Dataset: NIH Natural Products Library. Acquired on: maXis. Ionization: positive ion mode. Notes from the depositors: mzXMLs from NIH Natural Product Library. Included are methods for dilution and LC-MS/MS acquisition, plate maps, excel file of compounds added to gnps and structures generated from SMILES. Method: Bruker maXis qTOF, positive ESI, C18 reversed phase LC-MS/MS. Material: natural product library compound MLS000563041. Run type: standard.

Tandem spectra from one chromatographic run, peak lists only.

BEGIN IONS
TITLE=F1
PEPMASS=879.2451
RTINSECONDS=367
133.0877 11
200.0586 8
315.0825 9
323.3642 8
357.1363 8
364.8541 9
365.1315 100
365.3675 10
366.1390 8
366.1707 13
369.2047 8
395.1845 10
403.1988 9
454.8522 8
467.3440 8
518.1605 8
537.4000 21
538.3939 13
566.0690 9
665.5620 8
712.1662 9
737.0724 9
END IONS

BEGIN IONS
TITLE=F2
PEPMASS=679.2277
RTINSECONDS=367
133.9801 90
145.0959 62
156.0548 69
241.1076 71
288.9234 73
319.1370 65
323.8403 73
327.1870 63
331.2061 85
371.1691 63
373.1118 85
385.1677 63
404.4409 100
419.1822 85
421.2507 69
442.7682 63
572.2701 71
577.5241 65
587.2791 63
612.7653 79
638.3050 71
651.3948 63
END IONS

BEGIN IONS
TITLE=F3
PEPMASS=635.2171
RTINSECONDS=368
158.9647 81
265.2153 59
293.9724 75
294.9423 51
336.9167 64
348.9132 100
356.2266 51
357.1325 42
365.1261 54
367.1959 59
390.8719 73
428.9034 78
460.3138 59
469.0968 44
537.4231 64
538.4109 49
547.5191 66
571.0614 61
589.3694 58
593.1685 58
628.0286 69
633.4518 42
END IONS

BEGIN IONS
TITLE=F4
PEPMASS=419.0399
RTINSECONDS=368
141.0699 53
160.9858 82
250.0045 61
273.3303 49
279.0590 45
284.2563 69
285.1059 76
297.2808 92
313.1593 92
333.1133 57
337.2087 100
340.1976 82
396.2268 10
411.8503 78
417.2357 88
END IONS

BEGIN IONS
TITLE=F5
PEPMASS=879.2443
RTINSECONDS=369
96.9579 16
106.9116 16
174.7977 12
175.9521 11
295.2322 13
304.2321 12
321.7656 10
357.1354 14
365.1355 100
366.1488 14
366.1789 13
367.1385 12
371.1646 16
427.0373 17
442.1267 16
460.2237 10
537.2512 11
537.3875 27
538.3766 28
638.8820 11
720.3614 12
834.6279 11
END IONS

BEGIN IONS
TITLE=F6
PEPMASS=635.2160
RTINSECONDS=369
132.9864 53
134.8959 72
227.0767 65
230.9228 65
239.1517 54
282.2799 51
287.1662 35
289.1596 38
299.0025 54
333.1678 56
334.1348 37
357.1333 49
365.1271 60
371.1546 100
372.1544 40
419.0223 75
452.8117 78
551.4134 60
577.4654 76
633.1699 41
633.3602 37
633.3953 53
END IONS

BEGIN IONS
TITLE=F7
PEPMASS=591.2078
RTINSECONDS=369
139.0748 51
162.9335 57
280.8672 70
318.1238 95
322.8733 52
329.1367 64
344.8757 43
357.1467 52
365.1271 57
371.1586 100
372.1620 54
420.1761 41
434.4725 59
435.3275 54
445.7751 67
451.7113 46
502.8747 46
507.0833 61
530.3399 43
556.1626 56
574.3942 39
589.4116 36
END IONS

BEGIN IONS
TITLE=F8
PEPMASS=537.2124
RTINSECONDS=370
106.9011 48
109.0977 68
111.0815 71
143.0170 62
198.9785 63
218.9890 100
229.0992 56
347.1036 54
358.3619 51
365.1568 60
370.1407 63
370.1943 49
385.1660 63
401.1678 51
403.1844 81
438.1967 49
453.9339 59
454.1205 49
491.9500 49
500.2039 49
502.3294 60
535.3281 79
END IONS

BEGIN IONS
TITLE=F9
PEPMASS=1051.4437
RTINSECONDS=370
537.3919 100
538.3934 41
539.3910 10
540.3920 8
541.3978 4
END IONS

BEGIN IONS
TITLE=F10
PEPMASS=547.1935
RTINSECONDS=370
135.0066 93
250.9648 56
269.2060 67
278.9321 80
287.1488 67
357.1423 42
359.9574 93
360.8302 40
371.1561 98
372.1690 49
379.4185 11
384.2331 42
385.2950 64
394.9218 53
399.1691 20
440.3115 100
447.0483 89
463.1093 76
481.1592 73
529.0243 67
545.4232 82
END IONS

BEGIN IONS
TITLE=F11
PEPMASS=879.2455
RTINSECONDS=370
135.0020 12
158.9627 13
243.1022 16
252.7936 12
277.9159 12
363.2956 13
365.1334 100
366.1338 50
371.1516 14
372.1575 12
440.1528 13
498.6827 17
518.0677 12
524.7802 16
537.3928 25
538.4026 33
539.3787 13
542.1743 14
553.1102 14
594.0048 13
649.2553 14
667.0541 12
END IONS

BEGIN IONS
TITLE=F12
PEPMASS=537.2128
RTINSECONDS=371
127.0253 75
155.1135 70
179.1796 44
251.1260 61
253.0124 89
269.2097 52
284.1287 40
285.0419 52
290.9254 40
325.0512 51
369.2052 100
370.2101 49
371.2065 47
385.1705 40
402.1776 40
403.1880 71
408.2311 43
422.6723 46
445.0734 57
522.6357 63
534.3394 71
535.3658 51
END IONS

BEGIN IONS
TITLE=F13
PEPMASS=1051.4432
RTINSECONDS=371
537.3949 100
538.3962 41
539.3940 15
540.3988 6
END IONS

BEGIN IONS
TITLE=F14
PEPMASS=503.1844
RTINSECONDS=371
100.9570 62
107.0866 81
157.1004 97
161.0084 79
221.1150 64
223.0310 72
224.0219 100
227.9502 72
265.1048 62
314.9757 60
329.0680 90
355.1522 78
361.0501 74
368.1528 57
370.1527 52
377.0463 60
383.0953 50
395.1083 59
437.2022 62
477.2171 72
483.7348 64
501.2691 66
END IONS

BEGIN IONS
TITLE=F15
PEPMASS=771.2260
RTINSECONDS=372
158.9543 100
275.2023 71
343.1332 64
371.1362 100
375.1936 86
395.1676 71
399.1657 66
399.1976 64
409.1364 76
494.8154 81
508.1593 81
509.1827 73
509.9689 68
537.4055 73
569.1002 78
651.6573 64
685.3596 66
685.3772 69
686.3674 78
733.5140 69
758.4916 66
768.4673 71
END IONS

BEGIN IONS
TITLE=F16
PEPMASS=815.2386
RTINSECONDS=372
155.0689 34
197.1579 32
271.1497 40
289.1557 34
331.1617 30
345.1787 47
366.1012 40
371.1469 56
435.2235 28
441.9383 32
532.2298 33
537.3958 100
538.4105 36
567.2566 32
567.2898 39
568.3569 35
580.2185 35
599.1002 30
625.0926 56
658.9326 40
729.4016 28
752.1684 33
END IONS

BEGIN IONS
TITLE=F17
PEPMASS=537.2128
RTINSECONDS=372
143.0150 85
171.0760 78
180.9076 96
188.0602 85
192.9498 78
200.1962 69
200.9488 83
216.9767 85
268.1986 74
275.0738 78
312.1741 85
338.3831 100
371.1684 74
372.1891 59
375.0051 80
398.8282 70
403.1757 67
435.7722 100
493.2720 59
509.1383 81
534.3195 91
534.3733 72
END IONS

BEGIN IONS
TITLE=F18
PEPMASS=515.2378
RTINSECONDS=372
105.0023 28
115.0231 18
133.0278 44
140.1024 27
143.0161 100
144.0164 14
145.0117 25
161.0237 18
163.0175 33
233.0266 22
249.1840 17
279.1556 27
293.1126 17
294.0742 14
315.0537 14
335.1362 14
359.0602 13
371.1594 36
395.1641 18
414.1560 9
430.2929 10
454.1555 15
END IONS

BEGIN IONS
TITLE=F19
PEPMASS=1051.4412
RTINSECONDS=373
537.3955 100
537.4736 4
538.3947 33
539.3966 15
END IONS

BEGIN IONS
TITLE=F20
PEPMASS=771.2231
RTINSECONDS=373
107.9720 64
130.0445 75
177.1290 71
244.1266 75
306.1272 71
343.1520 71
348.9573 69
374.1692 100
410.8253 64
420.2334 75
435.2406 68
457.7977 78
468.7857 73
502.1121 76
507.2853 93
508.2540 90
508.2854 76
530.1478 80
537.3530 71
538.3915 75
699.3907 85
751.4161 81
END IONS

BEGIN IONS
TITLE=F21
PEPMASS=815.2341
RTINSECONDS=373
197.9749 18
226.9545 17
298.1670 26
326.6574 19
347.8799 18
371.1581 33
372.1731 26
410.2688 20
443.3289 21
461.1467 21
472.0967 17
475.7709 17
524.1570 21
528.8242 24
537.2607 17
537.4006 100
538.3989 30
539.3959 30
556.8672 18
580.1472 18
624.1232 21
714.3709 22
END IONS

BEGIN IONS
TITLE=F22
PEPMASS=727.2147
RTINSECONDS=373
127.0681 91
158.9720 71
214.1248 76
259.1147 88
288.1419 78
290.2472 72
301.1644 88
315.3187 100
361.2131 67
391.1900 88
415.4775 71
464.2591 84
507.2763 69
533.1628 72
563.3296 76
568.9459 83
587.7606 79
599.7342 76
601.3193 69
644.4734 93
659.0048 74
696.4253 84
END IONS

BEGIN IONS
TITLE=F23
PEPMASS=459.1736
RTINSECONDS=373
180.9960 100
239.7431 43
255.9909 64
274.1536 94
305.1112 79
332.1951 81
346.7486 79
363.7633 57
373.1689 47
375.0359 85
380.1602 30
387.7806 70
390.0729 59
398.1806 92
417.3904 60
419.1570 74
419.2181 53
456.3043 83
END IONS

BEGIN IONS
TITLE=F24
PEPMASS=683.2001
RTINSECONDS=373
135.0023 100
155.0721 94
171.0630 71
199.0995 88
243.1133 98
245.0916 84
262.1124 67
273.1725 88
348.1769 73
353.2085 67
357.1413 90
371.8936 69
375.1862 96
419.0103 71
436.2252 65
513.9774 80
537.3967 78
542.0506 94
595.1717 67
597.3299 80
679.4703 96
680.4777 71
END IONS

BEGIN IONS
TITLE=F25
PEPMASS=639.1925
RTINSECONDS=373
135.0047 48
171.0656 52
201.0927 47
227.1248 47
228.1368 51
230.0859 66
243.1232 100
259.0826 68
287.1226 48
287.1462 51
303.1571 48
315.9092 48
354.2117 56
362.9893 58
371.1663 93
372.1431 51
426.2031 62
497.0852 47
537.7129 45
553.3068 61
553.3503 77
580.7945 53
END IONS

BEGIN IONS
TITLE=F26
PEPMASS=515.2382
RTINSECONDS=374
105.0000 23
107.0021 27
107.9740 18
115.0222 52
116.0315 30
133.0316 37
140.9776 25
143.0155 100
144.0186 26
151.0505 21
157.0804 22
182.9018 20
187.1113 22
285.1259 27
290.0536 17
292.2372 22
371.1613 17
388.1252 18
441.1770 22
451.1359 19
476.1394 20
513.2776 31
END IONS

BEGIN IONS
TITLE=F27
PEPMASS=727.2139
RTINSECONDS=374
126.0648 50
158.0747 47
174.0458 44
184.1124 59
213.1006 44
260.1085 51
271.1541 43
272.1534 44
287.1425 73
296.1356 49
315.1770 48
347.1648 56
359.1956 43
375.1896 55
428.1359 43
431.1680 49
450.1641 44
463.2530 48
479.2321 48
574.4559 47
641.3479 100
670.3746 44
END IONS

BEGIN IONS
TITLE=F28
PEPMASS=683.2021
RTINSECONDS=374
171.0628 100
215.0881 79
242.1247 45
243.1387 49
257.1318 56
315.1734 49
319.1503 49
320.1609 46
331.1737 55
371.1565 73
385.2251 49
476.9909 45
486.1101 49
537.3918 62
557.2845 49
597.3226 59
598.3013 88
641.4044 51
642.0900 47
679.4727 51
680.4828 53
681.4372 53
END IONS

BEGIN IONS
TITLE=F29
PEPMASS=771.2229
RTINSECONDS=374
199.0908 61
236.9651 59
287.1526 73
298.2663 75
335.1249 64
347.1634 83
357.1427 66
421.2944 83
425.1390 83
428.8898 98
441.1477 71
457.2565 61
537.4141 80
538.4050 76
539.3888 66
590.0733 68
646.5560 100
706.3337 61
711.0704 61
735.9792 64
744.8120 64
767.5349 66
END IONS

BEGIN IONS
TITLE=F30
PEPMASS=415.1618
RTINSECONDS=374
134.0350 23
137.1520 100
149.0270 66
150.9991 57
209.1100 54
284.2661 96
297.2806 82
322.8802 75
328.7323 61
357.1390 71
366.2382 70
371.1642 75
373.1454 38
376.0923 75
413.0829 63
END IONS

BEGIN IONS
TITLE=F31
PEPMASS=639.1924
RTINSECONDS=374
111.0376 72
121.0191 78
128.9574 72
162.0024 69
182.9072 64
183.0930 100
204.1834 67
215.0954 67
222.9120 72
227.1156 72
248.2013 81
251.0338 64
371.1555 64
391.2031 78
391.2447 72
400.6900 88
419.1728 81
419.2421 72
457.9292 83
553.3309 76
556.1763 67
582.3201 67
END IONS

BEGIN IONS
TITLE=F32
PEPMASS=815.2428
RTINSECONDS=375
301.1353 6
537.3923 100
538.2251 5
538.3945 42
539.3915 14
540.3939 6
END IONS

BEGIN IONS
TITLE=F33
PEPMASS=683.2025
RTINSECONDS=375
128.9595 40
133.0667 40
142.0668 99
155.0696 37
156.0710 41
199.0958 66
286.9503 37
303.1319 74
331.1862 47
347.1752 68
356.4098 39
405.1696 66
413.1923 43
418.2322 48
419.1689 44
419.2281 63
558.3142 44
597.3237 100
598.3531 47
611.3457 40
680.2794 40
680.4423 50
END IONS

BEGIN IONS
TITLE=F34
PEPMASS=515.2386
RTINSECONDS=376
115.0199 18
133.0323 15
133.0529 17
143.0186 100
144.0239 32
145.0164 14
145.1482 15
161.0282 17
233.1510 15
237.1184 23
239.0870 18
260.1182 22
278.9426 21
301.1267 20
322.8553 14
330.2063 11
371.1605 13
371.1873 12
373.1455 18
373.1724 17
512.8405 20
513.3319 17
END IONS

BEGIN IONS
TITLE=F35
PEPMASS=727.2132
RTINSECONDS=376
127.0388 56
171.0655 70
175.9626 83
186.0837 56
218.0773 54
345.1972 44
371.1586 100
375.1936 69
385.1745 80
386.8559 55
405.8660 72
419.1729 48
449.1683 52
464.2587 46
466.1990 49
487.1992 66
535.2968 44
538.4049 46
573.3690 49
639.4101 51
642.3828 45
687.4514 49
END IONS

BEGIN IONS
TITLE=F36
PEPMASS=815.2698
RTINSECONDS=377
301.1445 4
537.3929 100
538.3978 42
539.3956 13
540.3914 5
END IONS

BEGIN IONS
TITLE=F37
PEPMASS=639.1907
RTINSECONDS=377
98.0408 40
141.0487 54
142.0599 36
155.0662 100
171.0601 37
173.0842 39
215.0833 39
232.7959 38
268.7433 37
271.1516 51
287.1454 58
331.1659 40
359.2112 44
365.2035 35
371.1520 37
391.1960 35
513.2668 40
538.4010 50
553.3013 100
554.2963 45
580.6221 35
606.4746 53
END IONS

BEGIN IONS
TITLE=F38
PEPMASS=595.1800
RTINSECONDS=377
112.0488 26
125.0547 35
154.9105 27
155.0704 32
168.0723 24
170.0858 32
171.0620 60
199.0896 47
200.0921 26
216.0982 32
216.9856 27
279.8445 26
281.2112 24
317.2125 30
332.7759 30
347.1731 25
360.2115 24
509.2701 100
523.3602 29
538.3133 32
555.6517 25
584.1909 33
END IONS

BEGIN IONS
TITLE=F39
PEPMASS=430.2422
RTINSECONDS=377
109.1167 14
121.8462 18
125.1349 19
166.0401 11
185.1539 9
212.9209 10
220.0807 8
309.3639 14
310.3519 5
311.2925 100
311.8754 8
312.2948 72
313.3217 5
313.8609 9
313.9949 12
324.3326 16
325.3208 17
326.9238 7
367.1535 14
369.1201 8
405.1411 11
END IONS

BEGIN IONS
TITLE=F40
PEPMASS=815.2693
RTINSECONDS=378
537.3920 100
538.3959 42
539.3855 11
END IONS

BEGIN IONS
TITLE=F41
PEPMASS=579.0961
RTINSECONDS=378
100.0730 14
126.9714 20
161.1397 19
168.9401 18
184.0854 19
211.0659 18
226.8397 17
240.9695 24
241.2274 16
241.9637 18
244.3005 15
301.1384 100
301.9762 14
302.1408 48
302.7618 15
379.1515 14
409.1444 18
415.2782 15
527.2960 16
576.3799 20
577.3215 21
577.3837 27
END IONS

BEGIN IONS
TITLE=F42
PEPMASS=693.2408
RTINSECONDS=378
95.0836 61
107.9657 66
133.0827 65
177.0943 55
226.9476 94
248.1574 57
301.1455 100
322.9589 55
357.1540 60
405.2406 51
417.9756 49
419.1817 76
471.1020 54
513.1423 48
524.6213 46
526.2911 46
538.3954 74
539.5876 48
559.7115 46
582.5218 68
647.0571 49
679.1531 48
END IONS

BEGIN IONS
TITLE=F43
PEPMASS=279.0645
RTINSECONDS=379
118.9198 7
121.0283 15
122.0306 21
133.0621 9
149.0235 100
150.0273 7
152.9890 8
162.0556 8
167.0364 5
207.0917 6
214.0139 7
237.1306 8
251.1543 6
END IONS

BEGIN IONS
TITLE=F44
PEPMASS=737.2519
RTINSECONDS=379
140.9611 96
142.9315 76
158.9567 86
226.9386 98
231.1737 67
247.0300 100
281.9355 76
330.8901 74
350.0917 71
371.1527 96
384.8737 69
389.2827 84
405.1685 69
437.1896 74
446.8259 82
480.2566 98
521.3942 82
537.3788 69
537.4150 74
539.1439 74
588.2086 74
698.2587 86
END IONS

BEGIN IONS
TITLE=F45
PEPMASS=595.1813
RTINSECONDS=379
127.0319 64
129.9875 57
141.8461 77
146.8627 57
155.0674 57
171.0604 55
198.0810 56
201.1601 63
202.0785 63
216.1093 64
244.8045 60
254.1880 55
259.1095 100
326.7252 52
331.1638 53
466.9035 65
477.5819 61
509.2691 83
532.0732 63
568.3990 53
568.5651 68
584.9545 67
END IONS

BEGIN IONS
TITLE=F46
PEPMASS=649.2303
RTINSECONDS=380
137.0284 47
139.0746 51
203.1777 53
251.1257 64
304.6971 51
322.2009 53
330.0902 54
332.1509 46
340.0063 47
348.9566 49
371.1524 57
399.2210 49
403.1357 49
411.3127 53
433.2987 49
481.2633 100
482.2647 49
505.6808 67
561.5160 49
586.4429 67
616.6367 58
641.1721 49
END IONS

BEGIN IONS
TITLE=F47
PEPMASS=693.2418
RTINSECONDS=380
154.0938 67
220.9314 59
303.3575 46
311.2950 61
312.2896 71
320.1642 57
324.8607 59
333.2436 77
371.1576 78
375.2356 51
381.1691 57
406.1302 58
409.8569 49
419.1862 70
420.8897 72
445.8123 58
525.2958 100
526.2998 49
541.0954 58
562.9459 51
670.6266 49
691.0874 57
END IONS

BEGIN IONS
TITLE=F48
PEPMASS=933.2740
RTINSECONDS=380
130.0193 9
205.0259 9
319.1572 5
332.8586 6
383.2820 6
419.1833 17
421.2224 7
431.8292 6
450.9411 6
495.0983 6
501.0503 9
502.0754 8
514.9199 8
537.0382 7
537.3196 6
537.3925 100
537.7349 9
538.3981 39
539.3787 11
599.0947 8
608.3469 9
659.9542 7
END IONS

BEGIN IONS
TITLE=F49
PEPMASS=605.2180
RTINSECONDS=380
133.9819 61
160.9350 64
163.9332 51
225.1521 57
281.7448 57
319.1643 57
349.1946 55
355.0843 53
359.0520 47
362.3935 48
366.3369 61
367.7668 56
371.1580 100
398.2831 52
413.9568 48
437.2435 60
472.2817 60
537.4010 62
537.8596 49
589.3721 48
602.6512 49
603.3892 49
END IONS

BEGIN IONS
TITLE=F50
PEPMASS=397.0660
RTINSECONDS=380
105.0694 48
107.0818 43
119.0891 100
134.0717 38
135.0813 58
156.0890 46
187.8551 5
207.0944 42
301.1327 46
310.3301 27
319.1572 15
339.2177 35
END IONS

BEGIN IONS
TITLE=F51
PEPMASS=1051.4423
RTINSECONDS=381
537.3940 100
538.3967 44
539.3945 11
END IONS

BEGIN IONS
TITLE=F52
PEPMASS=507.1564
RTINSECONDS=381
103.1182 42
111.0398 40
127.0400 47
144.0402 40
155.0672 85
156.0730 50
171.0593 86
204.8268 44
233.9541 40
243.1182 44
259.1164 37
358.7132 51
371.1661 56
372.1606 42
381.1907 56
384.1676 38
393.4329 45
419.1708 43
421.2152 100
422.2364 49
423.3725 39
436.2666 40
END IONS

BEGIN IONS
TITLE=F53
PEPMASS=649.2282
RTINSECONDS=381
129.9922 100
218.9099 84
220.9968 75
285.2303 67
321.2447 60
347.1748 70
371.1566 74
372.1698 65
373.1572 54
379.2836 56
438.9771 93
439.1230 70
444.9729 54
460.1256 61
535.3708 70
539.4100 67
579.4664 91
583.3200 74
620.9052 54
625.1477 61
626.4173 61
644.5237 67
END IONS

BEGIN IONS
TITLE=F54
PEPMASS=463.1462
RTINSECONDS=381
117.0672 45
129.9922 48
130.9470 49
144.0402 45
184.0045 52
188.0137 47
190.8818 44
199.0934 50
204.1921 49
213.1560 44
215.0843 47
217.1027 51
221.0560 43
230.7505 46
260.1087 44
268.0844 43
362.4358 47
365.1544 45
377.1905 52
378.2051 100
399.1501 46
419.1699 50
END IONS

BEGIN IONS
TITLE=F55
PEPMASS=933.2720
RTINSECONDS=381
127.9963 37
239.1456 25
250.1746 23
285.1026 29
301.1297 24
367.1761 24
371.1584 35
371.2681 30
373.1492 39
402.8127 26
405.1488 30
419.1902 100
420.1875 56
439.1436 25
450.2870 27
494.4749 28
495.8744 27
537.3936 90
538.4032 72
539.4099 28
743.3956 24
907.3290 28
END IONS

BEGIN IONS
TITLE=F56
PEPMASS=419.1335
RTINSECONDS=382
111.0398 57
121.0762 14
127.0344 79
152.1460 53
180.8514 14
236.1297 46
269.1250 50
292.1320 46
293.1375 100
313.1946 57
333.1388 31
340.2564 18
349.1765 49
361.1487 62
362.2047 60
367.1227 68
380.1757 62
END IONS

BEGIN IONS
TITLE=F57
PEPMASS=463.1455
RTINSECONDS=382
107.0496 61
111.0424 95
156.0769 61
157.0731 61
164.0661 61
187.0081 61
199.0911 56
203.1214 58
217.0764 70
247.0804 68
256.8674 52
314.7076 52
329.7728 66
337.1761 100
364.1506 61
365.0741 53
365.1268 52
377.2105 59
390.1476 56
399.1384 57
408.1149 54
419.1768 82
END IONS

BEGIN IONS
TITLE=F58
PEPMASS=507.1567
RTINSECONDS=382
139.0655 60
156.0744 78
171.0627 62
188.0438 65
230.0557 72
233.0540 66
241.8371 87
259.1147 62
275.1234 65
287.0822 62
341.0391 60
371.1685 68
371.1954 90
372.1653 62
373.1983 65
381.1116 62
401.2486 63
407.1947 74
439.1358 76
441.1274 60
504.4071 62
505.3309 100
END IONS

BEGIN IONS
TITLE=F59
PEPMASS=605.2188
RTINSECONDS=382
245.1134 60
251.9596 69
301.1422 47
307.1345 74
318.7278 48
325.9061 59
332.9501 59
337.2200 53
365.8160 66
371.1647 64
432.2066 47
515.5444 100
524.0797 83
530.6979 53
537.3951 67
538.3965 55
538.8951 50
551.9000 55
584.1185 81
584.4504 64
599.0570 53
603.4241 62
END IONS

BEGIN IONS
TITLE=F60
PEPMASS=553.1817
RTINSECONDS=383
111.0419 9
133.0829 13
199.0986 19
215.0811 11
245.9086 11
259.2205 18
287.1462 13
305.1391 13
313.1701 15
319.1365 14
329.2345 10
371.1561 13
401.4001 15
425.2176 13
436.9738 12
472.4471 11
497.2096 16
506.2504 13
523.3373 12
539.2694 14
548.3383 10
551.3550 100
END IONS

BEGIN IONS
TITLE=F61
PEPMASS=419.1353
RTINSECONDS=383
123.9687 45
143.0579 44
163.0378 51
171.1542 45
221.2189 51
221.9091 32
283.2708 48
293.1414 100
296.0709 32
314.1253 6
334.1933 45
361.1829 39
377.2207 39
END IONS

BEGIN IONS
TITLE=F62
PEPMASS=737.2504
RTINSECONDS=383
165.0670 57
192.0386 55
277.2170 65
282.9460 58
371.1605 100
372.1739 53
375.2287 58
375.2596 57
397.1210 60
423.2622 67
450.8449 72
463.2048 60
473.1222 47
488.9849 78
501.1315 67
529.4058 50
534.7404 53
537.3822 63
566.1439 72
605.3281 70
685.1996 67
697.4815 52
END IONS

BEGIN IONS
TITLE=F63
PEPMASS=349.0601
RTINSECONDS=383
114.9539 37
134.9238 52
183.1714 46
193.1766 20
230.8625 100
240.8121 5
END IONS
